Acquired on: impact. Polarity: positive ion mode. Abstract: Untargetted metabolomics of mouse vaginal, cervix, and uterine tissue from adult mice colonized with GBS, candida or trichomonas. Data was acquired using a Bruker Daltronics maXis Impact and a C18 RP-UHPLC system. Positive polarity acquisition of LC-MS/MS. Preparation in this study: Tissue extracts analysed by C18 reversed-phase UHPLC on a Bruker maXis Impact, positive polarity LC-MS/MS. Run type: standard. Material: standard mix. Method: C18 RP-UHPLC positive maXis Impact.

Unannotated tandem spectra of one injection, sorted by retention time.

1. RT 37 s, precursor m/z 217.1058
(84.9600, 5%)
(92.0497, 5%)
(130.9329, 4%)
(133.0771, 7%)
(156.0814, 6%)
(158.0804, 7%)
(158.9294, 8%)
(173.1088, 18%)
(174.1040, 5%)
(194.9465, 6%)
(198.0987, 6%)
(200.9485, 8%)
(215.1301, 100%)
(217.1070, 14%)

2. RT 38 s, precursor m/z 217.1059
(84.9598, 6%)
(133.0775, 15%)
(158.0670, 5%)
(158.0886, 7%)
(158.9302, 7%)
(173.1084, 29%)
(174.1067, 8%)
(176.9378, 6%)
(191.9432, 9%)
(194.9491, 6%)
(198.1035, 7%)
(200.9478, 11%)
(215.1305, 100%)
(217.1056, 14%)

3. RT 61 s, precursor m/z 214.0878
(84.9600, 23%)
(130.0677, 9%)
(133.9804, 27%)
(134.9442, 6%)
(142.9858, 39%)
(158.0621, 8%)
(172.9698, 7%)
(174.9840, 7%)
(184.0409, 8%)
(186.0563, 62%)
(187.0621, 8%)
(202.0521, 13%)
(212.0712, 27%)
(214.0883, 100%)

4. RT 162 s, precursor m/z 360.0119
(180.0468, 18%)
(232.9345, 14%)
(262.9226, 27%)
(301.0764, 21%)
(302.8931, 15%)
(310.9187, 15%)
(317.0336, 16%)
(320.8966, 29%)
(329.8808, 14%)
(335.0497, 48%)
(336.9158, 15%)
(338.9111, 100%)
(353.0550, 45%)
(356.9252, 29%)

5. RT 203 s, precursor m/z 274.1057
(158.9285, 6%)
(198.9309, 7%)
(216.9438, 11%)
(230.9329, 6%)
(234.9532, 100%)
(235.9578, 5%)
(239.9389, 5%)
(248.9364, 5%)
(252.9637, 49%)
(253.9643, 5%)
(260.9203, 6%)
(262.9203, 5%)

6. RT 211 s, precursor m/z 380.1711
(175.1004, 5%)
(191.0960, 29%)
(192.0979, 5%)
(206.1192, 100%)
(207.1224, 13%)
(308.9142, 6%)
(313.2082, 8%)
(331.2160, 21%)

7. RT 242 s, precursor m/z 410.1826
(228.1029, 11%)
(237.1363, 13%)
(300.0884, 13%)
(304.1212, 21%)
(310.9167, 19%)
(334.8623, 20%)
(350.1641, 13%)
(350.8735, 11%)
(352.8753, 31%)
(359.2497, 13%)
(368.8867, 38%)
(370.8828, 100%)
(371.8789, 13%)
(388.8926, 31%)

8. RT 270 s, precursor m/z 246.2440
(70.0673, 5%)
(88.0765, 7%)
(184.2081, 5%)
(190.0886, 13%)
(228.2353, 24%)
(230.9331, 6%)
(239.9412, 10%)
(244.0980, 15%)
(246.2452, 100%)

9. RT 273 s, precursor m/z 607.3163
(233.1339, 12%)
(278.1918, 100%)
(279.1950, 24%)

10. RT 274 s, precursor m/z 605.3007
(233.1342, 11%)
(278.1918, 100%)
(279.1948, 22%)

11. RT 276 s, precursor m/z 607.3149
(233.1332, 14%)
(278.1920, 100%)
(279.1945, 27%)

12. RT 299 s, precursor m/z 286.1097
(212.1111, 19%)
(234.9521, 5%)
(260.9165, 4%)
(268.0981, 100%)
(269.1000, 19%)
(269.9188, 10%)
(286.1097, 8%)

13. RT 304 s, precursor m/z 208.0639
(70.9812, 15%)
(84.9606, 37%)
(88.9909, 14%)
(102.9718, 14%)
(156.0825, 12%)
(156.9781, 26%)
(174.9866, 50%)
(176.9827, 10%)
(184.1149, 100%)
(184.9717, 13%)
(185.1162, 9%)
(192.9601, 9%)
(196.1130, 8%)
(200.9497, 9%)

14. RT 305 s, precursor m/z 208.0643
(70.9801, 12%)
(84.9608, 45%)
(102.9699, 12%)
(156.9744, 28%)
(174.9876, 52%)
(176.9816, 14%)
(184.1124, 100%)
(184.9711, 39%)
(185.1129, 12%)

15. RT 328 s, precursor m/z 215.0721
(56.9667, 4%)
(103.0075, 9%)
(121.0188, 8%)
(139.0293, 6%)
(156.0816, 6%)
(184.1134, 100%)
(185.1183, 11%)
(196.1142, 6%)
(212.1086, 99%)
(213.1116, 11%)

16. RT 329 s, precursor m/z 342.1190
(212.1076, 8%)
(268.0981, 100%)
(269.1012, 17%)
(286.1093, 7%)
(298.0777, 7%)
(314.0881, 18%)
(316.0870, 22%)
(328.1038, 21%)
(333.1156, 6%)
(334.0974, 38%)
(335.1025, 6%)
(342.1196, 19%)

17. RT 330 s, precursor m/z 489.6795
(268.0985, 31%)
(269.1015, 5%)
(305.0840, 4%)
(314.0883, 24%)
(316.0869, 5%)
(319.0995, 12%)
(328.1038, 46%)
(329.1061, 5%)
(333.1151, 36%)
(334.0998, 8%)
(342.1196, 100%)
(343.1225, 11%)
(388.1085, 8%)
(489.6802, 8%)

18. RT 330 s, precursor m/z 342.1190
(212.1084, 9%)
(268.0988, 100%)
(269.1008, 18%)
(286.1068, 5%)
(292.0872, 9%)
(298.0755, 11%)
(310.0961, 8%)
(314.0881, 15%)
(316.0872, 20%)
(328.1038, 23%)
(333.1146, 5%)
(334.0966, 37%)
(335.0990, 7%)
(342.1187, 19%)

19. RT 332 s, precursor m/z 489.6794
(268.0986, 32%)
(269.1002, 6%)
(305.0809, 5%)
(314.0861, 20%)
(316.0866, 6%)
(319.0999, 12%)
(328.1031, 49%)
(329.1069, 4%)
(333.1149, 36%)
(334.0989, 9%)
(342.1187, 100%)
(343.1219, 10%)
(388.1064, 6%)
(489.6811, 8%)

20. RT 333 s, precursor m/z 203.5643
(84.9975, 4%)
(103.0069, 9%)
(121.0180, 4%)
(156.0827, 9%)
(184.1129, 100%)
(185.1171, 12%)

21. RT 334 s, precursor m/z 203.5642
(103.0079, 6%)
(121.0185, 8%)
(184.1135, 100%)
(185.1166, 6%)
(196.1132, 4%)

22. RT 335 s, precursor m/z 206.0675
(84.9605, 5%)
(103.0069, 7%)
(121.0173, 7%)
(184.1136, 100%)
(185.1161, 17%)
(196.1150, 6%)

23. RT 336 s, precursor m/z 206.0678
(103.0075, 7%)
(121.0191, 6%)
(156.0813, 5%)
(184.1140, 100%)
(185.1163, 15%)

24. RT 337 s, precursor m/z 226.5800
(56.9693, 21%)
(121.0178, 20%)
(174.9856, 19%)
(184.1139, 97%)
(200.9490, 42%)
(212.1086, 100%)

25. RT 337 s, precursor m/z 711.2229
(398.0933, 47%)
(399.0974, 9%)
(416.1003, 100%)
(417.1072, 21%)
(418.1074, 6%)
(711.2226, 5%)

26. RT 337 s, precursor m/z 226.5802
(137.9732, 20%)
(174.9871, 35%)
(184.1112, 72%)
(184.9648, 29%)
(200.9467, 55%)
(212.1077, 100%)

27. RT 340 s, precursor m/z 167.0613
(84.9603, 100%)
(102.9706, 30%)
(120.9806, 7%)
(133.9805, 6%)
(142.9860, 18%)

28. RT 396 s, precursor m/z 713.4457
(184.0747, 3%)
(713.4431, 100%)

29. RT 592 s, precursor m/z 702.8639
(90.9766, 12%)
(158.9655, 27%)
(226.9523, 100%)
(227.9545, 7%)
(228.9552, 5%)
(294.9380, 12%)
(362.9222, 11%)
(430.9174, 6%)

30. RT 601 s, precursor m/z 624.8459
(540.0073, 11%)
(622.0281, 100%)
(623.0327, 15%)

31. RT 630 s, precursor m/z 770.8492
(90.9784, 5%)
(158.9648, 21%)
(226.9527, 100%)
(265.9646, 11%)
(294.9408, 6%)
(362.9244, 21%)
(430.9148, 15%)

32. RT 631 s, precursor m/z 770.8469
(158.9656, 15%)
(226.9523, 100%)
(227.9553, 7%)
(265.9639, 12%)
(294.9396, 5%)
(362.9261, 20%)
(430.9122, 11%)

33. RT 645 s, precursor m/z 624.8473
(226.9527, 7%)
(477.9909, 4%)
(540.0032, 10%)
(558.0164, 5%)
(622.0283, 100%)
(623.0305, 17%)

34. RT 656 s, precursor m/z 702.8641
(90.9770, 6%)
(158.9650, 27%)
(226.9526, 100%)
(265.9639, 4%)
(294.9406, 7%)
(362.9266, 16%)
(430.9128, 7%)

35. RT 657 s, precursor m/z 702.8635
(90.9765, 8%)
(129.9873, 4%)
(158.9655, 25%)
(226.9521, 100%)
(265.9617, 4%)
(294.9408, 6%)
(362.9271, 13%)
(430.9127, 7%)

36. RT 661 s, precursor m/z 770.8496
(158.9640, 19%)
(226.9520, 100%)
(265.9627, 13%)
(294.9395, 11%)
(362.9292, 27%)
(430.9153, 13%)

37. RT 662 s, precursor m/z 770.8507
(90.9765, 5%)
(158.9643, 20%)
(226.9522, 100%)
(265.9638, 6%)
(294.9385, 8%)
(362.9261, 21%)
(430.9144, 14%)

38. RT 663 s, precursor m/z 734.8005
(90.9744, 4%)
(129.9895, 8%)
(158.9662, 21%)
(197.9763, 5%)
(226.9532, 100%)
(255.9349, 5%)
(265.9605, 15%)
(294.9387, 10%)
(352.8386, 4%)
(362.9270, 13%)
(430.9127, 6%)

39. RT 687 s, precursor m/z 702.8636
(90.9782, 9%)
(158.9651, 21%)
(226.9524, 100%)
(227.9567, 5%)
(265.9631, 4%)
(294.9391, 5%)
(362.9265, 17%)
(430.9137, 6%)

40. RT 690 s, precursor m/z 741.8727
(90.9773, 10%)
(129.9898, 19%)
(158.9661, 27%)
(197.9786, 9%)
(200.9511, 5%)
(226.9527, 84%)
(265.9646, 100%)
(266.9659, 9%)
(294.9455, 11%)
(333.9491, 5%)
(352.8389, 6%)
(362.9259, 10%)
(401.9386, 6%)
(469.9254, 10%)

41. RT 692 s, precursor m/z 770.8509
(90.9776, 8%)
(158.9657, 17%)
(226.9520, 100%)
(265.9650, 7%)
(294.9388, 9%)
(362.9273, 24%)
(430.9134, 12%)

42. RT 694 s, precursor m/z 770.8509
(90.9769, 6%)
(158.9657, 15%)
(226.9533, 100%)
(227.9550, 5%)
(265.9645, 9%)
(294.9398, 8%)
(362.9279, 26%)
(430.9136, 12%)

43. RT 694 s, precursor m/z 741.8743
(90.9773, 11%)
(129.9884, 22%)
(158.9652, 21%)
(197.9732, 7%)
(226.9515, 59%)
(265.9631, 100%)
(266.9664, 5%)
(362.9246, 10%)
(401.9391, 21%)
(469.9183, 8%)
(738.7651, 6%)

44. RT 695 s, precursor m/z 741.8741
(90.9771, 17%)
(129.9891, 23%)
(158.9642, 30%)
(197.9757, 13%)
(200.9517, 8%)
(226.9524, 95%)
(265.9641, 100%)
(266.9671, 14%)
(294.9393, 7%)
(333.9555, 7%)
(362.9241, 14%)
(401.9404, 21%)
(738.7562, 6%)
(739.0176, 8%)

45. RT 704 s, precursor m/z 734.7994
(90.9766, 6%)
(129.9910, 5%)
(158.9671, 20%)
(226.9523, 100%)
(243.9424, 6%)
(265.9666, 4%)
(294.9395, 9%)
(362.9282, 15%)
(430.9171, 8%)

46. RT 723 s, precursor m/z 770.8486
(90.9772, 4%)
(158.9656, 16%)
(226.9528, 100%)
(265.9636, 4%)
(294.9396, 9%)
(362.9251, 19%)
(430.9156, 13%)

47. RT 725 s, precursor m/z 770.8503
(158.9651, 19%)
(226.9525, 100%)
(265.9650, 5%)
(294.9368, 7%)
(362.9259, 23%)
(430.9121, 12%)
